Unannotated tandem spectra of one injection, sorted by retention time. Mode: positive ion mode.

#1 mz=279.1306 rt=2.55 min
(98.0281 8) / (152.0249 7) / (169.0537 7) / (170.0612 7) / (175.0804 6) / (175.0999 5) / (176.0389 10) / (190.0480 10) / (193.9806 11) / (218.0216 8) / (233.0485 9) / (236.9360 5) / (243.0838 7) / (243.1357 8) / (245.1210 8) / (255.9787 5) / (261.1436 7) / (274.0250 5) / (279.1267 100)

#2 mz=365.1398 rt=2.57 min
(107.0634 7) / (116.9882 6) / (142.9339 5) / (151.1065 5) / (162.0313 5) / (180.0920 5) / (187.0724 7) / (193.0914 5) / (225.0641 5) / (246.1461 5) / (264.0850 5) / (287.1230 5) / (289.0387 6) / (289.1120 5) / (302.9917 8) / (332.0803 8) / (337.0283 5) / (337.1945 5) / (341.0315 11) / (343.0602 8) / (352.9013 6) / (365.1349 100)

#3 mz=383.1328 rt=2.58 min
(163.0733 13) / (199.0215 28) / (205.0881 19) / (207.0621 13) / (207.0977 100) / (208.0997 17) / (209.1132 31) / (210.1189 19) / (213.0717 14) / (214.0846 10) / (245.0860 12) / (245.1812 11) / (281.0979 11) / (287.0949 11) / (303.1023 15) / (312.9394 10) / (353.0915 13) / (354.8723 13) / (357.2366 15) / (380.1247 13) / (381.1846 21) / (383.1335 78)

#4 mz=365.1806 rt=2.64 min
(85.0164 15) / (108.0825 11) / (135.1126 10) / (151.1119 10) / (153.1261 100) / (169.1218 19) / (187.1284 12) / (189.1461 26) / (207.1139 12) / (228.0833 16) / (233.0309 20) / (239.0577 12) / (240.8973 12) / (244.1052 15) / (245.0747 16) / (275.1397 12) / (291.1187 10) / (297.1089 14) / (315.0281 13) / (317.1040 10) / (341.0161 19) / (349.1578 12)

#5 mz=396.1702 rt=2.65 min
(113.0174 7) / (125.0851 7) / (143.1045 11) / (151.0746 7) / (160.0506 6) / (173.0616 7) / (187.1096 7) / (194.9010 6) / (196.0703 8) / (201.1150 11) / (203.1065 92) / (204.1073 11) / (220.1340 100) / (221.1297 11) / (223.0908 25) / (329.1847 6) / (337.1092 15) / (338.0934 8) / (353.1539 8) / (379.1342 27) / (380.1434 6) / (396.1697 77)

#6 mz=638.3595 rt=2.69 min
(159.1105 8) / (185.1404 8) / (214.0820 24) / (232.0913 25) / (303.1814 9) / (313.1430 14) / (331.1689 27) / (384.6989 9) / (392.7403 8) / (426.2351 14) / (442.1004 9) / (442.2679 13) / (486.2999 14) / (515.2814 12) / (543.3173 12) / (571.7997 10) / (578.9916 9) / (613.3718 11) / (613.8648 11) / (632.3584 13) / (633.0099 15) / (638.3568 100)

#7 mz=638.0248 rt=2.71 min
(86.0882 7) / (145.0563 18) / (187.0946 6) / (216.1375 8) / (218.1536 6) / (232.0909 15) / (259.1460 8) / (313.1490 16) / (331.1606 13) / (386.2479 7) / (403.1205 8) / (487.2668 6) / (487.3059 6) / (515.2603 6) / (515.7765 8) / (543.3200 9) / (544.3206 7) / (571.8076 7) / (572.2999 7) / (632.0328 10) / (632.3452 9) / (638.0256 100)

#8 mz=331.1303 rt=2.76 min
(94.0271 1) / (120.0770 1) / (142.9373 1) / (149.0562 26) / (150.0600 3) / (150.0874 3) / (177.1562 2) / (178.0327 1) / (180.0464 2) / (213.0875 1) / (270.9900 1) / (272.1448 3) / (273.1525 3) / (283.1222 5) / (297.1352 2) / (298.1495 3) / (299.1520 1) / (300.1053 1) / (301.0895 2) / (316.1069 6) / (329.2168 2) / (331.1298 100)

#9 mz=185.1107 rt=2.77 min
(79.0459 8) / (88.9444 5) / (117.9266 9) / (139.0810 12) / (153.0574 6) / (163.0099 8) / (163.1143 17) / (164.0670 13) / (167.9939 8) / (168.0834 7) / (173.0806 5) / (181.0107 5) / (182.0691 8) / (185.1123 100)

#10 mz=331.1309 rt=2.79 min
(149.0562 28) / (150.0668 2) / (150.0829 2) / (165.0199 2) / (168.1009 1) / (221.0987 1) / (231.1368 2) / (241.1318 1) / (249.1213 2) / (258.1300 2) / (265.1417 2) / (266.1409 2) / (282.1190 3) / (283.1242 2) / (284.1303 1) / (298.1495 2) / (301.0868 1) / (311.1436 4) / (316.1111 5) / (317.1094 2) / (329.1617 2) / (331.1302 100)

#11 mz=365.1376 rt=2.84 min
(101.0629 7) / (133.0911 4) / (150.0893 15) / (152.0732 7) / (153.1142 4) / (166.0763 4) / (169.1236 5) / (184.0920 13) / (203.0986 7) / (214.0426 7) / (221.0401 4) / (254.1666 5) / (261.1673 5) / (265.1789 4) / (275.0700 4) / (295.1991 4) / (319.0045 4) / (326.2501 7) / (327.2430 6) / (334.8465 6) / (363.2292 4) / (365.1337 100)

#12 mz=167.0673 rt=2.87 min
(83.0168 10) / (109.0735 7) / (121.0420 7) / (121.0597 37) / (122.0641 8) / (126.0381 12) / (126.9981 9) / (143.9949 11) / (151.0936 7) / (153.0300 9) / (163.0225 11) / (167.0675 100)

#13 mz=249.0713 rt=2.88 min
(125.0437 7) / (129.0122 5) / (151.0699 6) / (167.0533 10) / (173.1245 11) / (175.0753 7) / (191.0322 7) / (191.1024 5) / (193.0843 5) / (204.1020 5) / (214.9907 8) / (225.0364 5) / (227.0667 11) / (231.1356 9) / (233.1122 7) / (235.0632 9) / (249.0707 100)

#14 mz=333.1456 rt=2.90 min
(120.0788 8) / (131.0810 2) / (149.0579 25) / (150.0604 3) / (150.0927 3) / (151.0960 6) / (152.0862 6) / (168.0988 5) / (173.1250 2) / (182.0618 29) / (183.0615 3) / (184.0547 3) / (219.1386 2) / (259.1321 2) / (271.2021 2) / (291.1195 2) / (300.1670 6) / (301.1732 4) / (313.2045 2) / (331.1281 8) / (331.2314 3) / (333.1465 100)

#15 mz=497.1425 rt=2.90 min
(137.0560 5) / (216.0465 4) / (225.1051 4) / (235.1071 5) / (283.1696 5) / (294.0371 5) / (295.0743 4) / (303.0369 5) / (303.0815 4) / (321.1089 100) / (321.7280 5) / (322.1106 36) / (323.1104 4) / (323.2690 6) / (324.1024 4) / (327.1058 4) / (376.0735 4) / (401.0517 4) / (406.3842 5) / (407.9786 4) / (495.1786 6) / (497.1463 53)

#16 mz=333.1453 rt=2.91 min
(99.0372 2) / (105.0289 2) / (105.0748 3) / (137.0534 3) / (147.1129 3) / (149.0560 38) / (150.0571 9) / (150.0876 9) / (152.0880 11) / (168.0968 3) / (182.0618 23) / (183.0632 4) / (268.1435 2) / (282.1028 2) / (283.1256 3) / (291.1209 3) / (296.2206 3) / (300.1634 3) / (313.1468 3) / (331.1317 29) / (331.2266 7) / (333.1467 100)

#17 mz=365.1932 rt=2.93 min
(85.0781 3) / (123.0769 13) / (130.0793 8) / (171.0809 20) / (182.0657 4) / (206.1479 5) / (219.0860 20) / (220.0855 4) / (239.1749 4) / (240.0663 4) / (254.1605 17) / (269.1816 9) / (286.1803 4) / (295.2066 10) / (301.2135 4) / (302.1686 4) / (312.1613 4) / (313.2153 8) / (317.1907 36) / (319.2227 4) / (331.2249 5) / (365.1940 100)

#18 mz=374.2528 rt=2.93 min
(107.0821 4) / (127.1057 4) / (135.1124 11) / (149.0557 15) / (149.1308 5) / (153.1291 6) / (163.0198 4) / (171.1329 10) / (202.0527 5) / (213.1481 6) / (223.1018 4) / (250.9923 4) / (253.0936 4) / (256.1472 5) / (282.1066 5) / (297.1696 6) / (327.0917 5) / (338.0032 4) / (340.2129 4) / (349.0080 6) / (372.2374 14) / (374.2556 100)

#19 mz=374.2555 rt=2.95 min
(90.0505 3) / (144.0977 4) / (149.0579 17) / (160.0008 3) / (165.1272 5) / (171.1335 6) / (185.0528 4) / (213.1494 6) / (214.1481 5) / (237.1469 3) / (257.0452 4) / (275.9598 4) / (297.1854 3) / (311.9457 4) / (313.2161 3) / (315.1733 5) / (319.9915 3) / (349.0027 4) / (358.1661 3) / (371.1866 3) / (372.2389 11) / (374.2534 100)

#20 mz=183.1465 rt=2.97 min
(85.0566 4) / (88.9283 4) / (141.9556 4) / (143.0134 7) / (152.0164 6) / (153.0377 5) / (154.9382 6) / (156.1359 100) / (157.1363 15) / (159.0313 6) / (159.9639 12) / (161.0950 15) / (165.0974 5) / (179.9980 4) / (183.1469 51)

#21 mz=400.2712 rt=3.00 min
(85.0560 4) / (95.0817 4) / (97.0648 4) / (121.0934 5) / (130.0816 5) / (179.1405 5) / (185.1296 5) / (193.0962 4) / (197.1568 8) / (205.0749 5) / (225.0424 5) / (225.1768 4) / (242.0660 5) / (273.1511 4) / (277.0983 4) / (341.1985 6) / (344.1923 5) / (364.1897 4) / (378.0058 4) / (384.1635 4) / (398.2133 4) / (400.2697 100)

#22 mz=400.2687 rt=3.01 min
(85.0233 10) / (97.0575 8) / (121.0953 12) / (161.1470 12) / (163.0608 8) / (170.0955 8) / (177.0848 9) / (179.1405 9) / (181.0943 8) / (197.1546 17) / (203.1426 11) / (223.1710 10) / (295.2089 10) / (317.0362 9) / (324.1161 10) / (325.2009 9) / (332.0180 9) / (338.0888 9) / (338.1094 12) / (353.1507 9) / (377.0015 22) / (400.2709 100)

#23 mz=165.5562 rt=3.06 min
(84.9550 100) / (100.0592 35) / (102.9627 57) / (112.9585 39) / (123.0065 35) / (125.0536 35) / (126.0610 45) / (127.0662 65) / (144.0648 59) / (156.0227 43) / (161.9979 39)

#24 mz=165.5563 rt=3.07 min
(84.9571 100) / (105.0356 60) / (121.0929 57) / (124.0837 43) / (133.0973 57) / (162.0031 62) / (164.0534 53)

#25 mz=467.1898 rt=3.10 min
(141.0171 3) / (171.1106 3) / (217.0313 3) / (225.1683 3) / (253.1933 25) / (254.2012 7) / (271.2071 20) / (272.2112 4) / (273.1394 3) / (288.1655 3) / (289.2149 17) / (290.9399 2) / (291.1564 100) / (292.1592 12) / (412.2710 8) / (429.2234 8) / (447.2359 30) / (448.2400 10) / (449.2180 3) / (449.2440 3) / (465.2493 14) / (467.1910 50)

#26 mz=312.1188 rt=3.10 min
(85.0226 46) / (121.1016 4) / (122.0985 2) / (149.0554 12) / (149.0924 8) / (230.0630 2) / (244.0784 2) / (251.1268 11) / (277.1511 2) / (310.2020 100) / (312.1204 22)

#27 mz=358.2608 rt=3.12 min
(84.0378 5) / (121.0980 7) / (161.1295 5) / (163.0735 21) / (171.0957 4) / (172.9533 4) / (173.0209 4) / (181.1226 4) / (209.1278 4) / (209.1509 4) / (220.9631 4) / (237.1472 5) / (241.1222 4) / (267.1412 5) / (297.0270 4) / (297.1678 4) / (311.1052 4) / (314.1986 4) / (321.2057 5) / (321.2600 5) / (356.2335 4) / (358.2592 100)

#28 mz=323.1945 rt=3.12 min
(75.0941 9) / (95.0459 6) / (123.1153 17) / (131.0872 7) / (147.9910 10) / (167.1389 11) / (171.0744 9) / (213.1162 9) / (215.1293 8) / (224.1185 6) / (227.1417 12) / (238.8868 6) / (241.9363 9) / (256.0779 8) / (257.1828 10) / (279.9948 7) / (283.1041 7) / (288.1360 9) / (303.1631 6) / (307.3733 6) / (321.1649 8) / (323.1954 100)

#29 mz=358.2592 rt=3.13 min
(85.0221 16) / (95.0507 8) / (95.0778 10) / (121.0606 8) / (135.1077 8) / (137.1329 11) / (144.0982 9) / (145.0939 10) / (146.0187 10) / (163.0722 21) / (180.1353 7) / (181.0835 8) / (195.1304 8) / (249.1660 9) / (254.1835 8) / (260.1477 8) / (271.0829 8) / (283.9655 11) / (314.9167 9) / (321.2725 14) / (356.2781 8) / (358.2616 100)

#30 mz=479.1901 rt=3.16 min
(189.1520 7) / (215.0456 8) / (215.0657 15) / (215.1691 8) / (229.1560 7) / (231.1406 7) / (237.1432 8) / (249.1607 7) / (261.1676 7) / (267.2387 7) / (269.2107 6) / (287.1989 35) / (300.1558 16) / (301.1629 18) / (303.1578 100) / (304.1628 10) / (305.2202 8) / (312.0972 8) / (340.0771 7) / (461.2416 7) / (476.1968 11) / (477.2254 11)

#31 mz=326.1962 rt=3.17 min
(85.0210 11) / (86.0288 1) / (141.0206 1) / (145.1004 1) / (165.0896 7) / (166.1001 1) / (177.0107 1) / (183.0995 22) / (192.1392 1) / (240.9077 1) / (253.0829 1) / (258.1703 1) / (261.1555 1) / (267.0766 1) / (267.1224 23) / (268.1252 4) / (269.2067 1) / (290.1391 1) / (295.0175 2) / (306.0099 1) / (324.2018 1) / (326.1958 100)

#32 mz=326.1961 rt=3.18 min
(85.0224 9) / (121.0923 1) / (144.0980 2) / (165.0889 10) / (166.0859 1) / (183.0987 27) / (184.1016 2) / (267.1214 29) / (268.1260 5) / (269.1276 1) / (326.1965 100)

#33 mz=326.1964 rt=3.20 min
(85.0231 11) / (132.0980 1) / (137.1273 1) / (144.0982 2) / (162.8940 1) / (165.0887 6) / (173.0124 1) / (180.9756 1) / (183.0994 19) / (184.1078 3) / (188.0927 1) / (194.0806 1) / (240.0804 1) / (243.0249 1) / (264.1022 1) / (267.1218 24) / (268.1281 5) / (279.0824 1) / (299.0694 1) / (308.1444 1) / (310.1938 1) / (326.1953 100)

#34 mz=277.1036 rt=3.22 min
(105.0251 6) / (111.0220 6) / (124.1104 5) / (129.0887 5) / (149.1297 8) / (162.0991 6) / (169.0738 10) / (172.9747 5) / (177.0939 11) / (185.0278 9) / (200.1494 6) / (208.9995 5) / (213.1197 6) / (216.9630 5) / (229.9942 7) / (233.1623 8) / (258.1302 8) / (259.1343 5) / (261.1402 5) / (275.2157 27) / (275.2794 5) / (277.1011 100)

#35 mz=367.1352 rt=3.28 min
(107.0791 6) / (126.0183 5) / (153.1278 6) / (177.1236 5) / (191.0984 7) / (191.1272 6) / (199.0304 8) / (243.1022 9) / (244.1791 4) / (253.1936 13) / (271.2078 4) / (293.1884 7) / (300.1602 4) / (321.1808 4) / (331.1619 5) / (342.9355 6) / (342.9868 5) / (349.1707 4) / (365.0743 5) / (365.1356 100) / (365.1872 10) / (367.1360 8)

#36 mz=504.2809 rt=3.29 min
(126.0491 8) / (141.0102 11) / (141.0594 7) / (142.9469 10) / (149.0635 8) / (154.9870 9) / (225.0825 8) / (227.0903 7) / (236.9958 9) / (269.1729 21) / (273.1161 10) / (282.9993 14) / (296.1236 8) / (321.9592 11) / (341.0568 9) / (371.1895 7) / (387.2185 8) / (430.0219 10) / (459.1306 9) / (469.1268 12) / (474.9227 8) / (504.2790 100)

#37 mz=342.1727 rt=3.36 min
(85.0222 7) / (133.0999 2) / (144.0899 3) / (163.0718 14) / (181.0637 11) / (182.0644 5) / (199.0771 38) / (200.0812 2) / (201.0690 5) / (204.9313 2) / (207.1659 3) / (211.1290 2) / (219.1736 8) / (235.1158 2) / (240.0856 2) / (245.3022 3) / (267.1962 2) / (269.1251 2) / (283.0984 51) / (284.1068 5) / (327.2060 3) / (342.1735 100)

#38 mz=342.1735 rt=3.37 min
(85.0211 6) / (126.9777 3) / (144.0993 6) / (161.1317 2) / (163.0712 10) / (164.0709 2) / (181.0654 13) / (191.0480 2) / (199.0781 33) / (200.0819 4) / (218.8647 2) / (219.1743 5) / (220.1736 3) / (255.1245 3) / (259.1605 2) / (283.1000 37) / (284.1073 4) / (285.0964 5) / (323.1888 2) / (340.1513 3) / (340.2464 2) / (342.1751 100)

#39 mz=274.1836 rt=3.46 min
(81.0644 15) / (97.0968 6) / (119.0817 8) / (121.0978 5) / (133.0958 6) / (135.1142 27) / (136.1167 4) / (137.1281 100) / (138.1288 14) / (141.0875 4) / (161.1299 43) / (162.1294 10) / (173.1280 5) / (179.1402 95) / (180.1421 7) / (197.1524 15) / (198.1560 8) / (229.1257 5) / (255.2129 13) / (257.1562 89) / (258.1571 16) / (274.1853 29)

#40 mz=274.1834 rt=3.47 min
(81.0631 5) / (83.0793 5) / (95.0797 10) / (96.0840 6) / (97.0957 6) / (105.0635 7) / (119.0805 8) / (123.0747 5) / (135.1141 17) / (137.1287 100) / (138.1293 5) / (145.0979 4) / (161.1284 61) / (179.1406 69) / (180.1428 13) / (197.1527 16) / (208.9947 7) / (254.2510 4) / (255.2120 23) / (257.1562 95) / (258.1582 18) / (274.1804 20)

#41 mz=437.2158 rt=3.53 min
(181.0047 3) / (199.0177 27) / (215.9433 3) / (217.0320 7) / (233.1564 3) / (243.1784 3) / (261.1788 12) / (262.1885 5) / (263.2090 2) / (281.1384 3) / (308.1943 3) / (337.0161 2) / (367.8781 3) / (371.0193 2) / (399.0822 3) / (415.3109 3) / (419.2029 10) / (420.0555 4) / (420.2073 7) / (435.1995 4) / (435.2827 6) / (437.2139 100)

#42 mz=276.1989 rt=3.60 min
(81.0656 5) / (83.0438 4) / (83.0794 7) / (121.0943 6) / (123.1098 5) / (125.0905 8) / (135.1138 4) / (139.1079 4) / (151.1069 4) / (163.1451 38) / (181.1552 38) / (182.1583 7) / (199.0789 4) / (199.1704 5) / (200.1746 4) / (219.1142 4) / (226.0890 4) / (259.1715 100) / (260.1736 16) / (261.1688 9) / (262.1137 4) / (276.2015 8)

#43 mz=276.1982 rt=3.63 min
(85.0952 13) / (117.1127 12) / (139.1519 6) / (146.9991 9) / (155.9729 5) / (160.9848 7) / (163.1449 42) / (171.1183 7) / (181.1546 43) / (185.1316 5) / (199.1713 19) / (216.9669 9) / (217.1565 6) / (234.9638 13) / (259.1728 100) / (260.1745 22) / (261.0651 10) / (261.1671 7)

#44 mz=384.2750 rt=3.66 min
(85.0586 9) / (141.0268 8) / (163.1387 15) / (214.9984 7) / (216.0298 9) / (220.8812 6) / (269.1381 6) / (289.9983 8) / (292.8307 7) / (300.9623 7) / (310.9127 7) / (320.1429 9) / (325.2116 11) / (341.0970 6) / (346.0247 11) / (359.0681 7) / (366.1029 9) / (368.9706 5) / (384.2753 100)

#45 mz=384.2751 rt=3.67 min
(102.0158 6) / (107.0779 6) / (154.9952 8) / (164.9751 7) / (177.0254 8) / (272.1409 8) / (278.9467 5) / (292.0038 8) / (299.0768 6) / (300.9434 5) / (301.1335 5) / (306.0255 12) / (319.2155 5) / (325.1078 5) / (342.9394 6) / (344.1573 6) / (364.7695 6) / (365.2160 6) / (376.9577 9) / (384.2716 100)

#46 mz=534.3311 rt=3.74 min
(180.0973 7) / (181.1538 7) / (215.2189 8) / (244.0500 7) / (261.0658 10) / (262.1880 9) / (282.8990 9) / (299.2281 10) / (302.9648 8) / (307.2601 8) / (311.9315 10) / (324.1210 8) / (357.2036 7) / (409.4824 7) / (417.4705 7) / (435.0514 9) / (445.9836 7) / (446.8259 9) / (477.1066 10) / (516.3188 8) / (532.3182 14) / (534.3298 100)

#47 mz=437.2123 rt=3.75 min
(93.0663 4) / (111.1133 3) / (122.0999 4) / (143.9505 4) / (155.0260 3) / (177.0849 5) / (199.0244 7) / (210.8362 4) / (217.0294 25) / (261.1447 5) / (261.1778 37) / (262.1801 7) / (262.2079 8) / (279.1937 6) / (320.2915 4) / (330.0923 6) / (352.1915 3) / (391.0138 3) / (426.0341 5) / (426.1859 4) / (435.2202 6) / (437.2147 100)

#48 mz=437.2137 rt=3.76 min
(119.0860 6) / (167.0631 6) / (175.0914 5) / (191.0658 7) / (217.0337 34) / (218.0305 6) / (261.1816 31) / (280.9939 8) / (290.9117 7) / (293.1755 5) / (332.8960 6) / (340.9576 5) / (347.1797 8) / (352.9781 5) / (353.1413 6) / (357.1826 5) / (376.0139 6) / (378.9241 5) / (379.2217 5) / (385.1927 7) / (435.1745 8) / (437.2119 100)

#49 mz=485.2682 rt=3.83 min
(125.0574 6) / (134.9951 6) / (162.1076 100) / (233.1284 7) / (291.1103 6) / (326.0681 7) / (343.1028 13) / (347.0747 12) / (365.0261 6) / (365.1405 6) / (367.0023 9) / (386.0184 6) / (391.8571 8) / (410.0739 10) / (419.1126 8) / (422.9921 6) / (427.1345 8) / (427.1834 18) / (428.2013 9) / (439.1023 6) / (449.9860 6) / (485.2696 19)

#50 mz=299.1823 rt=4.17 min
(135.0743 5) / (135.1113 5) / (182.9298 7) / (247.2497 6) / (252.8952 4) / (253.1745 6) / (271.1496 6) / (292.9081 5) / (299.1827 100)

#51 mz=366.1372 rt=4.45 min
(199.9881 42) / (215.1125 34) / (284.8830 44) / (307.1216 36) / (307.1472 56) / (323.8847 31) / (327.0686 36) / (361.8304 27) / (366.1353 100)

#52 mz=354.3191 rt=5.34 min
(76.9961 7) / (99.0577 7) / (111.0595 7) / (113.0738 7) / (123.1080 5) / (131.0717 8) / (135.0791 13) / (203.0197 6) / (245.2353 9) / (277.0765 6) / (295.8415 8) / (296.2982 8) / (313.2496 8) / (313.2896 18) / (314.2830 9) / (330.0466 7) / (331.3045 100) / (332.3028 27) / (333.3112 9) / (336.0563 6) / (349.3069 15) / (354.3157 35)

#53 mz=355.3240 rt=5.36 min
(75.0194 7) / (79.0050 6) / (88.0190 8) / (95.0089 7) / (103.0494 6) / (117.0701 6) / (131.0869 14) / (142.1104 8) / (142.9378 8) / (147.0791 13) / (148.0874 7) / (161.0976 7) / (185.0082 6) / (228.0986 10) / (239.1228 6) / (295.2821 6) / (313.2946 26) / (314.2987 11) / (319.1072 6) / (331.3036 100) / (332.3094 27) / (355.3191 9)

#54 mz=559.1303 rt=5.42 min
(223.0609 5) / (224.0769 2) / (225.0668 4) / (227.0327 2) / (297.0887 2) / (299.0731 2) / (300.0589 2) / (356.0724 3) / (357.0662 5) / (358.0788 2) / (371.0988 4) / (372.1269 2) / (373.0990 6) / (374.0953 6) / (375.0805 4) / (440.0193 2) / (450.2770 2) / (451.1388 1) / (451.7962 3) / (457.2299 1) / (543.4844 1) / (559.1328 100)

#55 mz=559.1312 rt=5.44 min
(215.1263 1) / (223.0637 3) / (224.0720 1) / (225.0626 3) / (232.0099 1) / (286.0043 1) / (337.1005 1) / (356.0814 2) / (357.0272 1) / (357.0496 1) / (357.0786 2) / (371.1080 2) / (372.0948 4) / (373.1041 6) / (375.0938 2) / (375.1284 2) / (385.0170 1) / (396.8789 1) / (465.4185 1) / (478.8072 1) / (511.0132 1) / (559.1313 100)

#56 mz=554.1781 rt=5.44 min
(144.0909 12) / (207.0295 10) / (223.0613 50) / (224.0730 10) / (225.0414 32) / (281.0547 13) / (284.9394 10) / (297.0820 33) / (299.0636 21) / (300.0565 11) / (302.0573 10) / (317.0290 11) / (355.0703 90) / (356.0591 21) / (357.0687 28) / (367.1673 11) / (371.1044 100) / (372.1061 36) / (373.1003 25) / (550.6395 13) / (551.6294 29) / (552.6397 22)

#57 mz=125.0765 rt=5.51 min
(115.9565 18) / (125.0799 100)

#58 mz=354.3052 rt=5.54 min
(76.9988 8) / (83.0794 8) / (93.0209 8) / (95.0104 8) / (99.0554 11) / (103.0685 8) / (129.0672 7) / (131.0827 9) / (143.0911 6) / (147.0830 7) / (158.9589 7) / (167.1110 7) / (190.1163 7) / (310.6658 9) / (313.2720 7) / (313.2961 15) / (314.2935 9) / (320.8636 9) / (331.3023 100) / (332.3081 18) / (349.3160 7) / (352.1446 7)

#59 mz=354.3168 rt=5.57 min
(79.0152 6) / (97.0949 7) / (103.0463 5) / (113.0714 8) / (117.0583 4) / (133.0848 4) / (147.0874 4) / (151.0731 7) / (209.0540 6) / (217.0218 4) / (247.2128 5) / (277.1042 6) / (285.2604 12) / (290.0877 6) / (292.1554 5) / (313.2933 11) / (331.2334 6) / (331.3008 100) / (332.3047 13) / (332.8896 7) / (349.3170 11) / (354.3220 29)

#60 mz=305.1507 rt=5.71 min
(193.9049 67) / (210.8122 50) / (222.8430 69) / (223.1108 50) / (232.8787 38) / (234.9002 48) / (238.1111 57) / (264.8850 67) / (280.8443 40) / (282.9214 59) / (298.9083 100)

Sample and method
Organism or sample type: Homo sapiens
MS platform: maXis
Material: urine
Clinical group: healthy
Title: DrugMetabolism
